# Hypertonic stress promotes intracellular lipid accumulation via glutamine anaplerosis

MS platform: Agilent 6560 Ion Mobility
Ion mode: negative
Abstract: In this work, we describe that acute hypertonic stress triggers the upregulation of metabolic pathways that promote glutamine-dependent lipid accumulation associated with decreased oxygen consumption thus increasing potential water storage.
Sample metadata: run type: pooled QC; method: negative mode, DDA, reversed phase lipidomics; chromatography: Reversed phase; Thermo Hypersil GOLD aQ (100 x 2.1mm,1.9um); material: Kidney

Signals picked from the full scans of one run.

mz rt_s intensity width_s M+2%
269.002 565 4.3e3 43 -
453.015 565 3.9e3 35 -
497.020 565 3.7e3 77 -
547.021 565 3.6e3 21 -
363.008 565 3.4e3 27 -
274.998 566 3.6e3 11 -
192.991 566 3.4e3 84 -
241.008 567 3.7e3 21 -
437.020 567 3.6e3 8 -
264.992 567 3.4e3 47 -
562.388 568 7.7e3 17 -
669.028 570 3.4e3 13 -
573.028 570 3.4e3 25 -
449.018 571 3.8e3 13 -
383.013 571 3.6e3 48 -
515.019 571 3.4e3 29 -
357.003 572 3.7e3 49 -
533.022 572 3.5e3 13 -
846.586 573 5.3e3 16 -
459.227 573 4.0e3 12 -
421.188 573 3.8e3 24 -
513.022 573 3.6e3 43 -
317.160 573 3.4e3 8 -
495.442 574 7.5e3 12 -
459.231 574 4.7e3 16 -
139.007 574 4.3e3 13 -
355.285 574 4.2e3 14 -
415.232 574 4.2e3 13 -
351.008 574 3.9e3 16 -
357.190 574 3.6e3 14 -
299.149 574 3.4e3 18 -
666.511 575 6.2e3 9 -
265.148 575 5.9e3 7 -
689.438 575 5.3e3 7 -
765.471 575 4.8e3 8 -
417.300 575 4.7e3 4 -
397.207 575 4.7e3 8 -
715.454 575 4.5e3 7 -
339.200 575 4.5e3 7 -
111.045 575 4.5e3 9 -
